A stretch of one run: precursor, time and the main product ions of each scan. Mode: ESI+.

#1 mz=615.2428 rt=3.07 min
Abundant (above 30% of base peak):
615.240 613.233 329.097
Less abundant (10-30%):
613.322 612.271 422.190 416.217 415.196 397.220 392.181 365.136 315.071 305.143 294.100 268.061 259.087 211.108 167.110 163.034 158.113 137.126 126.054

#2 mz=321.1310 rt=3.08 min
Abundant (above 30% of base peak):
321.131
Less abundant (10-30%):
319.114
Low abundance (below 10%):
319.184 313.098 303.180 278.089 277.101 259.110 239.036 213.109 209.061 205.085 201.074 191.967 191.061 190.059 181.014 177.010 141.088 123.071 105.026 97.099

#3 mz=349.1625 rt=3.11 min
Abundant (above 30% of base peak):
347.178 338.002 331.141 325.096 312.232 303.258 289.157 287.084 278.136 273.176 265.138 263.095 260.064 257.210 243.001 234.093 225.050 213.113 175.145 169.122 154.122 125.101

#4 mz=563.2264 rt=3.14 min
Abundant (above 30% of base peak):
337.105 249.111
Less abundant (10-30%):
338.108
Low abundance (below 10%):
523.197 498.273 397.169 387.012 339.250 339.115 337.196 337.060 335.183 335.148 250.805 250.106 249.056 243.143 199.130 197.118 144.075 133.085 89.055

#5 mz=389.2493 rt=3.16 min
Abundant (above 30% of base peak):
389.251
Low abundance (below 10%):
387.238 387.179 381.728 373.250 352.124 327.111 317.176 313.163 311.088 309.059 297.165 291.168 286.129 282.077 263.122 235.100 231.072 227.058 187.078 129.054 123.114

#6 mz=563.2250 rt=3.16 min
Abundant (above 30% of base peak):
337.106
Less abundant (10-30%):
338.110 249.108 133.080
Low abundance (below 10%):
561.280 530.670 493.259 426.802 382.216 366.164 366.096 337.228 337.203 334.093 321.179 249.145 237.128 210.106 195.118 155.105 89.054 80.050

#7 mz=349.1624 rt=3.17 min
Abundant (above 30% of base peak):
349.163
Low abundance (below 10%):
347.155 347.111 347.043 329.186 317.945 315.198 301.102 293.102 283.090 278.829 269.089 254.924 254.058 235.087 233.120 233.080 227.192 225.008 193.042 155.028 108.041

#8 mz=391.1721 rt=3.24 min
Abundant (above 30% of base peak):
391.173
Less abundant (10-30%):
389.194
Low abundance (below 10%):
389.260 389.160 374.233 371.310 361.009 346.256 345.157 307.773 237.088 235.094 225.036 222.109 207.097 203.130 189.039 181.055 161.089 149.058 127.060 105.064

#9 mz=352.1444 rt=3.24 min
Abundant (above 30% of base peak):
349.059 336.117 335.218 333.307 333.202 291.116 289.075 276.070 244.087 225.011 218.158 211.074 191.109 151.107 149.047 141.086 133.097 131.081 125.096 111.073 105.038 98.971

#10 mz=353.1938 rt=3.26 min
Abundant (above 30% of base peak):
353.195 351.215
Less abundant (10-30%):
351.144
Low abundance (below 10%):
351.291 337.240 313.075 292.133 291.114 277.129 273.108 231.096 221.073 199.139 189.102 181.049 178.999 177.000 164.076 149.126 143.100 123.111 105.028

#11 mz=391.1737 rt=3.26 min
Abundant (above 30% of base peak):
391.173
Less abundant (10-30%):
389.195
Low abundance (below 10%):
389.161 389.126 373.188 372.227 346.104 298.083 277.143 272.121 267.179 265.145 261.153 244.958 243.181 229.202 198.091 183.095 177.134 163.068 149.059 109.100

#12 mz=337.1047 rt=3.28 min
Abundant (above 30% of base peak):
337.104
Less abundant (10-30%):
335.182
Low abundance (below 10%):
335.264 333.902 333.712 330.074 325.918 318.193 318.168 310.218 302.175 284.160 256.102 246.085 195.027 189.128 181.050 161.095 147.113 123.035 119.029 114.946

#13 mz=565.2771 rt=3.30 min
Abundant (above 30% of base peak):
337.104
Less abundant (10-30%):
563.365 563.309 338.113 251.164
Low abundance (below 10%):
546.750 527.235 467.262 428.128 403.221 369.056 353.193 339.105 336.190 335.174 325.182 311.163 262.130 252.123 245.041 89.037 83.041

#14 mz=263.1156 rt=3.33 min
Abundant (above 30% of base peak):
263.120 261.110
Low abundance (below 10%):
261.297 247.204 230.055 224.087 223.104 209.151 209.030 200.094 191.056 186.071 184.061 172.989 149.060 140.108 110.100

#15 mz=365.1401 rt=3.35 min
Abundant (above 30% of base peak):
365.137
Less abundant (10-30%):
363.176
Low abundance (below 10%):
363.213 363.116 334.258 331.188 309.200 291.125 289.999 261.059 243.104 227.109 207.108 195.047 193.078 186.095 183.097 181.088 180.929 158.056 139.041 95.082

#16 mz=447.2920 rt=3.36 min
Abundant (above 30% of base peak):
447.293
Less abundant (10-30%):
261.105
Low abundance (below 10%):
445.319 444.210 419.690 399.159 395.049 359.045 348.220 347.188 341.154 313.067 310.115 289.279 285.963 281.136 245.138 227.123 221.080 215.020 199.096 191.099

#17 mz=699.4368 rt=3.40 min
Abundant (above 30% of base peak):
699.435 387.203 369.196
Less abundant (10-30%):
697.419 388.206 385.197 385.163 370.199
Low abundance (below 10%):
681.409 553.494 553.345 462.188 451.248 370.161 368.205 367.212 367.175 285.097 261.160 201.093 172.099 169.095

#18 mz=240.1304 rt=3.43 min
Abundant (above 30% of base peak):
163.073
Less abundant (10-30%):
117.087 105.029
Low abundance (below 10%):
164.077

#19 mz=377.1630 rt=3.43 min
Abundant (above 30% of base peak):
258.101
Low abundance (below 10%):
375.181 313.094 295.085 260.098 259.107 206.086 197.078 160.991

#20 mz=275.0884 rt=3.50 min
Abundant (above 30% of base peak):
275.088
Less abundant (10-30%):
260.125 257.184 214.134 163.024
Low abundance (below 10%):
266.064 265.082 259.136 239.159 221.150 217.141 197.012 184.110 179.099 156.081 156.059 149.129 121.098 115.066 107.045 105.024 83.077

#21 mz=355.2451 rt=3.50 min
Abundant (above 30% of base peak):
355.244 353.228
Less abundant (10-30%):
235.130 175.106
Low abundance (below 10%):
345.230 327.148 315.115 310.018 296.072 291.719 291.173 273.970 261.124 237.135 236.141 201.093 175.140 175.076 163.075 157.099 153.091 122.090

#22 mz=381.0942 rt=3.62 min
Abundant (above 30% of base peak):
381.098 233.077
Less abundant (10-30%):
379.229 379.195 335.212
Low abundance (below 10%):
363.198 336.232 334.233 325.230 299.202 290.107 285.191 282.208 273.182 249.154 243.067 234.084 231.054 229.079 221.091 193.131 168.029

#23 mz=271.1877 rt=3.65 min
Abundant (above 30% of base peak):
271.186
Low abundance (below 10%):
269.158 255.161 252.252 252.206 249.087 242.101 239.219 229.146 229.036 217.182 217.143 217.078 212.180 191.062 165.065 159.091 144.106 125.087 123.113 85.021 79.048

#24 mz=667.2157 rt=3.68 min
Abundant (above 30% of base peak):
353.099 337.105
Less abundant (10-30%):
354.103 338.109
Low abundance (below 10%):
356.107 339.255 339.108

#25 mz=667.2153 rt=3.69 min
Abundant (above 30% of base peak):
354.103 353.101 337.104
Less abundant (10-30%):
338.106
Low abundance (below 10%):
355.104 353.229 351.188 339.255 337.240 335.222

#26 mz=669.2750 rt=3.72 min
Abundant (above 30% of base peak):
669.273 353.099 337.104
Less abundant (10-30%):
610.259 609.251 549.229 354.104 339.248 338.114
Low abundance (below 10%):
550.231 489.209 414.255 369.175 355.119 355.097 353.231 353.196 353.145 351.210 340.260 335.224 309.141

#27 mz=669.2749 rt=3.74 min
Abundant (above 30% of base peak):
669.273 353.103 337.105
Less abundant (10-30%):
609.253 354.105
Low abundance (below 10%):
611.248 610.255 549.229 489.220 432.195 371.211 370.172 367.113 351.197 338.241 338.208 338.105 337.240 337.197 287.156 227.145 169.085

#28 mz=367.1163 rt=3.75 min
Abundant (above 30% of base peak):
365.135
Less abundant (10-30%):
367.117 365.187
Low abundance (below 10%):
350.714 347.174 334.132 329.016 325.129 325.017 249.109 233.076 227.035 225.078 181.046 165.052 149.131 145.098 109.099 105.065 105.028 99.080

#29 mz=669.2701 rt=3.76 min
Abundant (above 30% of base peak):
669.271
Less abundant (10-30%):
610.254 609.254 489.217 353.100
Low abundance (below 10%):
667.395 667.260 610.215 549.225 375.196 374.165 371.205 354.204 354.103 353.243 353.062 338.241 338.110 337.237 337.105 267.112 167.081

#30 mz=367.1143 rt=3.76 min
Abundant (above 30% of base peak):
367.118 365.136
Low abundance (below 10%):
365.259 365.194 347.259 329.242 329.182 327.163 293.138 293.096 271.164 261.098 259.090 244.100 239.039 233.078 226.063 195.077 170.076 165.144 109.096 99.045

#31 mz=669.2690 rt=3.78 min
Abundant (above 30% of base peak):
669.273
Less abundant (10-30%):
610.254 609.253 549.229 371.212 337.107
Low abundance (below 10%):
667.439 667.322 550.235 506.206 489.218 429.262 429.191 407.211 395.195 354.234 353.233 353.194 353.096 352.217 338.108 287.163

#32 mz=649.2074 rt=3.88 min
Abundant (above 30% of base peak):
337.105
Less abundant (10-30%):
339.252 338.109 335.089
Low abundance (below 10%):
647.380 340.252 339.100 335.218 334.213 333.199

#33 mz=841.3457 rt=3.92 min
Abundant (above 30% of base peak):
841.347
Less abundant (10-30%):
781.325 721.307
Low abundance (below 10%):
783.328 782.330 722.312 679.392 661.295 609.888 601.269 541.257 527.336 523.323 482.217 459.243 447.241 432.243 339.258 339.197 322.722 280.172 279.173

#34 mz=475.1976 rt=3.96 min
Abundant (above 30% of base peak):
475.202 163.073 149.057
Less abundant (10-30%):
473.244 415.184 361.125 355.168 322.771 316.177 237.078 223.094 219.100 164.080 150.058 149.024 117.092
Low abundance (below 10%):
359.147 324.251 289.214 257.094 211.085 105.029

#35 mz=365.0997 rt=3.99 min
Abundant (above 30% of base peak):
365.102
Less abundant (10-30%):
180.992
Low abundance (below 10%):
363.213 363.177 322.265 293.112 275.148 251.117 243.102 237.059 233.128 231.150 229.090 198.996 179.106 176.150 152.993 152.104 151.145 137.064 134.975 125.053

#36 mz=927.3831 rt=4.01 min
Abundant (above 30% of base peak):
927.379
Less abundant (10-30%):
867.358
Low abundance (below 10%):
925.326 915.623 869.379 868.367 808.345 807.333 768.745 747.329 687.299 627.282 605.345 567.261 507.229 493.300 437.195 365.212 305.187 285.275 213.130 171.076

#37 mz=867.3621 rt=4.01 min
Abundant (above 30% of base peak):
867.360
Less abundant (10-30%):
807.337
Low abundance (below 10%):
809.342 808.362 747.325 687.288 567.253 559.247 557.219 555.294 513.157 454.168 453.168 447.211 437.196 425.233 387.201 371.217 365.225 365.206 277.161 168.093

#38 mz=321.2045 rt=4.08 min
Abundant (above 30% of base peak):
321.203
Less abundant (10-30%):
305.211 147.073
Low abundance (below 10%):
319.202 305.942 304.190 303.223 301.228 284.262 280.100 277.110 271.090 264.115 229.125 225.132 189.083 182.091 177.086 176.079 163.114 151.092 131.086

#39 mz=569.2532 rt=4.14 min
Abundant (above 30% of base peak):
569.259
Less abundant (10-30%):
566.378 509.240 329.152 311.150 251.131 209.113 191.109 143.103
Low abundance (below 10%):
555.768 510.243 412.716 349.239 338.123 299.021 286.013 244.160 176.130 147.118 141.088 141.067 89.053

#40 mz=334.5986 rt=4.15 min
Abundant (above 30% of base peak):
149.057
Less abundant (10-30%):
215.021 150.060 105.030
Low abundance (below 10%):
327.050 286.066 285.064 267.055 197.010 179.000 160.988 106.031

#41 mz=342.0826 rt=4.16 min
Abundant (above 30% of base peak):
283.026 149.057 105.029
Less abundant (10-30%):
342.086 284.028 265.015 238.999 163.073
Low abundance (below 10%):
340.113 285.030 281.031 267.014 266.029 212.982 200.987 194.973 182.970 150.060 106.033 81.029

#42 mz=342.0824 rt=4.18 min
Abundant (above 30% of base peak):
283.026 149.057 105.029
Less abundant (10-30%):
342.082 340.115 285.030 284.032 265.015 239.000 150.059
Low abundance (below 10%):
339.120 282.036 281.030 267.012 230.992 220.988 212.982 200.975 194.971 182.975 163.072 106.033

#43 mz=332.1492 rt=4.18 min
Abundant (above 30% of base peak):
149.057
Less abundant (10-30%):
150.060
Low abundance (below 10%):
105.030

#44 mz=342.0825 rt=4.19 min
Abundant (above 30% of base peak):
283.026 149.057 105.029
Less abundant (10-30%):
342.079 340.114 238.997 163.072 150.062
Low abundance (below 10%):
340.262 285.024 284.032 282.042 281.034 267.016 265.019 264.997 212.984 209.170 200.983 194.970 182.971 106.029

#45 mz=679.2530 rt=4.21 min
Abundant (above 30% of base peak):
365.135 337.104
Less abundant (10-30%):
366.139 363.122 338.106
Low abundance (below 10%):
677.455 369.201 367.243 367.218 367.141 365.235 364.121 363.255 363.172 362.228 339.111 335.225 320.835 304.093 275.057 243.099 149.056

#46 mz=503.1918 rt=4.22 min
Abundant (above 30% of base peak):
149.057
Less abundant (10-30%):
193.084 150.062
Low abundance (below 10%):
501.312 337.125 334.091 293.103 194.088 105.030

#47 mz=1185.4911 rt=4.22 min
Abundant (above 30% of base peak):
1185.493
Low abundance (below 10%):
1181.918 1181.602 1181.504 1128.468 1127.471 1126.474 1125.480 1066.497 1066.440 1065.443 1005.430 945.415 902.337 892.477 885.372 868.975 526.197 401.203 370.252 303.174 275.143

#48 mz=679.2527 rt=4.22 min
Abundant (above 30% of base peak):
365.136 337.103
Less abundant (10-30%):
366.141 338.109
Low abundance (below 10%):
677.396 436.272 383.176 367.286 367.255 367.141 366.310 366.229 365.203 363.117 362.236 339.108 333.199 263.112 245.053 168.103 155.098 149.057

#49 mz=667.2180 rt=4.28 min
Abundant (above 30% of base peak):
337.104
Less abundant (10-30%):
338.110 233.073
Low abundance (below 10%):
665.409 665.290 649.313 585.341 505.779 371.210 365.146 356.256 354.104 353.196 353.154 353.107 351.220 351.176 337.235 335.221 292.132 237.113 221.140

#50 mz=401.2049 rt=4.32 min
Abundant (above 30% of base peak):
401.205
Less abundant (10-30%):
399.300 345.144
Low abundance (below 10%):
399.675 399.254 399.074 385.272 381.303 377.191 347.988 347.205 312.195 307.214 289.067 280.227 271.068 235.204 194.168 188.149 173.127 172.133 105.021

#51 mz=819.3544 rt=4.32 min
Abundant (above 30% of base peak):
819.353
Less abundant (10-30%):
760.336 759.333 537.250 505.312
Low abundance (below 10%):
815.993 699.312 683.240 519.248 515.743 498.188 491.241 483.120 481.705 475.235 452.194 435.168 370.261 327.049 320.694 311.129 231.066

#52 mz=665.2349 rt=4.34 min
Abundant (above 30% of base peak):
351.121 337.105
Less abundant (10-30%):
352.124 338.106
Low abundance (below 10%):
663.444 353.126 339.108 337.236 333.199 124.077

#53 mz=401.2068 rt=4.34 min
Abundant (above 30% of base peak):
401.207
Low abundance (below 10%):
399.298 381.317 381.261 380.119 356.289 345.147 330.197 325.145 291.241 259.174 249.079 248.127 247.079 246.921 217.037 209.125 196.084 177.055 175.143 175.099 146.094

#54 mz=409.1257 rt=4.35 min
Abundant (above 30% of base peak):
409.125
Less abundant (10-30%):
407.138 149.058
Low abundance (below 10%):
407.238 407.058 395.269 393.265 377.224 368.085 345.266 330.211 293.281 259.062 250.218 201.179 195.136 186.094 155.101 147.115 147.071 145.122 95.079

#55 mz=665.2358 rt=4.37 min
Abundant (above 30% of base peak):
351.120 337.105
Less abundant (10-30%):
663.426 352.123 338.108
Low abundance (below 10%):
663.297 662.385 647.416 529.103 410.260 392.170 357.149 353.193 353.123 347.205 341.095 339.103 333.205 333.146 162.134

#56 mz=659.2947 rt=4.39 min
Abundant (above 30% of base peak):
345.179
Less abundant (10-30%):
346.184 337.104
Low abundance (below 10%):
453.044 366.138 365.136 347.180 338.107 289.116 124.077

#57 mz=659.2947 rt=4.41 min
Abundant (above 30% of base peak):
345.181 337.107
Less abundant (10-30%):
346.182
Low abundance (below 10%):
657.403 623.279 583.306 575.207 546.643 494.228 470.357 420.247 365.136 361.235 357.138 352.134 351.192 339.082 326.930 289.118 277.222 241.211 133.091

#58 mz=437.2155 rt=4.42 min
Abundant (above 30% of base peak):
437.214
Less abundant (10-30%):
435.310 435.208 421.291 410.187 403.284 401.310 375.279 333.260 331.145 259.208 253.104 251.177 242.076 195.142 157.119 153.125
Low abundance (below 10%):
435.422 373.165 278.081 269.015 235.091

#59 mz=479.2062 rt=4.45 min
Abundant (above 30% of base peak):
479.205
Low abundance (below 10%):
477.308 477.276 441.376 435.333 417.327 380.186 365.241 364.255 307.146 304.196 276.133 249.141 236.828 232.097 229.041 220.164 169.092 153.128 149.130 113.057 107.079

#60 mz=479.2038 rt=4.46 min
Abundant (above 30% of base peak):
479.204
Low abundance (below 10%):
477.335 476.346 464.262 442.283 435.095 433.033 417.248 387.162 328.173 305.089 277.220 269.975 231.154 193.157 181.052 165.046 155.096 150.063 149.058 144.110 119.081

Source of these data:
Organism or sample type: Homo sapiens
Instrument: maXis
Run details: material: skin; clinical group: healthy
Title: DrugMetabolism
Keywords: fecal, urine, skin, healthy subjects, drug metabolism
